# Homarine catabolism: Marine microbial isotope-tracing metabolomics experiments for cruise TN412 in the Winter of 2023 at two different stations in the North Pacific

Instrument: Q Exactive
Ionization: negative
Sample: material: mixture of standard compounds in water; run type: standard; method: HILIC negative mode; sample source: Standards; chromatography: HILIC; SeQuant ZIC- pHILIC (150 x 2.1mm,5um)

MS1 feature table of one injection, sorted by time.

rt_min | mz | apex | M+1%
19.98 | 107.035 | 1.3e5 | -
19.98 | 256.947 | 1.2e5 | -
19.98 | 68.013 | 1.1e5 | -
19.98 | 132.056 | 1.1e5 | -
19.98 | 92.024 | 8.3e4 | -
19.98 | 81.045 | 4.0e4 | -
19.98 | 129.055 | 4.0e4 | -
19.98 | 257.948 | 3.7e4 | -
19.98 | 80.916 | 3.1e4 | -
20.00 | 61.004 | 5.8e4 | -
20.00 | 230.955 | 5.0e4 | -
20.00 | 84.008 | 4.6e4 | -
20.00 | 192.976 | 2.8e4 | -
20.03 | 199.170 | 5.0e4 | -
20.03 | 221.938 | 4.2e4 | -
20.03 | 180.957 | 3.4e4 | -
20.03 | 219.175 | 3.4e4 | -
20.03 | 261.913 | 3.1e4 | -
20.03 | 156.942 | 2.5e4 | -
20.03 | 124.112 | 2.4e4 | -
20.04 | 310.898 | 6.1e4 | -
20.04 | 95.979 | 3.5e4 | -
20.04 | 115.003 | 2.9e4 | -
20.06 | 214.081 | 1.5e5 | -
20.06 | 256.922 | 3.9e4 | -
20.06 | 150.959 | 3.8e4 | -
20.09 | 118.926 | 2.5e4 | -
20.10 | 212.017 | 4.7e4 | -
20.12 | 61.027 | 6.0e4 | -
20.14 | 107.049 | 3.4e4 | -
20.15 | 61.002 | 1.6e5 | -
20.15 | 258.944 | 4.8e4 | -
20.18 | 340.892 | 4.2e4 | -
20.18 | 288.958 | 4.0e4 | -
20.18 | 243.433 | 3.8e4 | -
20.20 | 81.045 | 3.9e4 | -
20.20 | 238.949 | 2.8e4 | -
20.21 | 207.953 | 4.2e4 | -
20.21 | 313.896 | 3.7e4 | -
20.23 | 192.963 | 3.5e4 | -
20.23 | 256.922 | 3.2e4 | -
20.23 | 274.945 | 3.1e4 | -
20.24 | 105.045 | 4.4e4 | -
20.24 | 114.933 | 4.4e4 | -
20.24 | 95.024 | 4.1e4 | -
20.24 | 103.039 | 3.4e4 | -
20.26 | 92.024 | 6.9e4 | -
20.26 | 145.051 | 6.0e4 | -
20.26 | 312.397 | 5.7e4 | -
20.28 | 141.000 | 9.4e4 | -
20.28 | 221.943 | 4.7e4 | -
20.28 | 250.922 | 2.9e4 | -
20.29 | 254.425 | 4.2e4 | -
20.29 | 254.923 | 3.8e4 | -
20.29 | 180.958 | 2.3e4 | -
20.31 | 312.896 | 6.0e4 | -
20.31 | 117.091 | 4.7e4 | -
20.31 | 122.035 | 3.7e4 | -
20.31 | 477.844 | 3.2e4 | -
20.31 | 124.112 | 2.7e4 | -
20.32 | 250.963 | 4.1e4 | -
20.32 | 211.278 | 3.3e4 | -
20.34 | 157.011 | 4.9e4 | -
20.34 | 187.958 | 4.1e4 | -
20.34 | 348.881 | 2.8e4 | -
20.37 | 158.963 | 4.8e4 | -
20.37 | 221.938 | 2.9e4 | -
20.37 | 149.962 | 2.8e4 | -
20.38 | 319.886 | 3.6e4 | -
20.38 | 143.071 | 3.0e4 | -
20.40 | 283.629 | 3.9e4 | -
20.40 | 337.906 | 3.5e4 | -
20.41 | 220.938 | 4.1e4 | -
20.41 | 261.913 | 3.1e4 | -
20.43 | 61.027 | 7.5e4 | -
20.43 | 99.925 | 3.4e4 | -
20.43 | 174.940 | 3.1e4 | -
20.45 | 311.897 | 9.0e4 | -
20.45 | 311.398 | 6.0e4 | -
20.45 | 253.924 | 5.6e4 | -
20.45 | 255.923 | 4.7e4 | -
20.45 | 230.967 | 4.5e4 | -
20.45 | 256.424 | 3.4e4 | -
20.45 | 124.158 | 2.8e4 | -
20.45 | 207.953 | 2.7e4 | -
20.46 | 121.051 | 1.0e5 | -
20.46 | 61.036 | 6.1e4 | -
20.46 | 121.040 | 5.9e4 | -
20.46 | 230.955 | 4.2e4 | -
20.46 | 221.439 | 3.2e4 | -
20.46 | 93.017 | 3.0e4 | -
20.48 | 141.001 | 8.9e4 | -
20.51 | 133.051 | 6.5e4 | -
20.51 | 78.918 | 3.1e4 | -
20.52 | 256.922 | 3.1e4 | -
20.52 | 258.944 | 2.9e4 | -
20.54 | 254.924 | 4.9e4 | -
20.54 | 112.984 | 3.6e4 | -
20.55 | 214.080 | 1.6e5 | -
20.55 | 145.122 | 3.6e4 | -
20.55 | 212.876 | 3.1e4 | -
20.57 | 96.008 | 3.3e4 | -
20.57 | 116.079 | 3.3e4 | -
20.58 | 122.035 | 1.5e5 | -
20.58 | 163.062 | 1.1e5 | -
20.58 | 118.040 | 9.6e4 | -
20.58 | 82.040 | 6.7e4 | -
20.58 | 111.055 | 6.6e4 | -
20.58 | 159.067 | 6.1e4 | -
20.58 | 162.067 | 5.3e4 | -
20.58 | 146.024 | 4.3e4 | -
20.58 | 137.035 | 4.1e4 | -
20.58 | 135.982 | 4.1e4 | -
20.60 | 340.917 | 2.7e4 | -
20.62 | 103.039 | 3.1e4 | -
20.63 | 123.055 | 6.1e4 | -
20.63 | 149.962 | 3.2e4 | -
20.63 | 238.892 | 2.7e4 | -
20.66 | 151.039 | 4.1e4 | -
20.66 | 283.629 | 4.1e4 | -
20.66 | 139.937 | 3.5e4 | -
20.69 | 228.070 | 3.6e4 | -
20.71 | 102.055 | 5.3e4 | -
20.71 | 207.953 | 3.4e4 | -
20.71 | 226.957 | 2.9e4 | -
20.72 | 109.941 | 8.7e4 | -
20.72 | 264.412 | 5.2e4 | -
20.72 | 254.924 | 5.1e4 | -
20.72 | 312.397 | 4.8e4 | -
20.72 | 272.924 | 3.7e4 | -
20.74 | 187.958 | 3.9e4 | -
20.74 | 180.957 | 3.2e4 | -
20.76 | 288.958 | 4.0e4 | -
20.76 | 80.916 | 3.5e4 | -
20.77 | 211.278 | 3.4e4 | -
20.79 | 84.008 | 5.5e4 | -
20.79 | 99.019 | 4.0e4 | -
20.79 | 221.937 | 3.7e4 | -
20.79 | 114.019 | 3.7e4 | -
20.79 | 244.925 | 2.3e4 | -
20.80 | 61.027 | 7.0e4 | -
20.80 | 186.933 | 5.1e4 | -
20.80 | 112.984 | 4.2e4 | -
20.80 | 124.051 | 3.7e4 | -
20.80 | 347.882 | 2.5e4 | -
20.82 | 165.040 | 2.9e4 | -
20.83 | 258.944 | 5.2e4 | -
20.83 | 124.162 | 3.1e4 | -
20.83 | 230.967 | 2.8e4 | -
20.83 | 82.960 | 2.7e4 | -
20.85 | 118.008 | 4.9e4 | -
20.85 | 173.977 | 4.1e4 | -
20.85 | 95.979 | 4.0e4 | -
20.85 | 261.913 | 3.5e4 | -
20.85 | 150.959 | 3.3e4 | -
20.85 | 162.066 | 3.2e4 | -
20.85 | 111.936 | 3.0e4 | -
20.86 | 71.013 | 4.9e4 | -
20.86 | 221.439 | 3.4e4 | -
20.88 | 228.070 | 3.2e4 | -
20.89 | 220.938 | 4.3e4 | -
20.89 | 199.170 | 4.0e4 | -
20.91 | 140.965 | 1.1e5 | -
20.91 | 174.940 | 4.0e4 | -
20.91 | 254.425 | 3.5e4 | -
20.91 | 232.965 | 2.7e4 | -
20.93 | 348.881 | 4.2e4 | -
20.93 | 80.916 | 3.8e4 | -
20.93 | 135.982 | 3.5e4 | -
20.93 | 242.933 | 3.5e4 | -
20.93 | 194.970 | 3.3e4 | -
20.94 | 256.423 | 4.4e4 | -
20.94 | 249.970 | 4.3e4 | -
20.94 | 237.124 | 4.0e4 | -
20.94 | 230.955 | 3.6e4 | -
20.94 | 300.924 | 3.5e4 | -
20.94 | 99.925 | 2.9e4 | -
20.94 | 192.963 | 2.9e4 | -
20.96 | 61.002 | 1.4e5 | -
20.97 | 194.906 | 4.2e4 | -
20.97 | 114.933 | 4.0e4 | -
20.99 | 310.897 | 5.3e4 | -
20.99 | 312.896 | 4.1e4 | -
20.99 | 207.953 | 3.5e4 | -
20.99 | 94.029 | 3.3e4 | -
20.99 | 226.959 | 2.5e4 | -
21.00 | 141.001 | 9.4e4 | -
21.00 | 149.962 | 3.1e4 | -
21.02 | 187.958 | 3.1e4 | -
21.02 | 150.959 | 3.0e4 | -
21.03 | 61.027 | 5.9e4 | -
21.05 | 250.922 | 3.6e4 | -
21.07 | 263.912 | 5.2e4 | -
21.08 | 118.040 | 8.8e4 | -
21.08 | 157.051 | 5.6e4 | -
21.10 | 130.040 | 6.6e4 | -
21.10 | 221.943 | 5.3e4 | -
21.13 | 82.960 | 2.9e4 | -
21.13 | 192.976 | 2.7e4 | -
21.14 | 254.425 | 5.4e4 | -
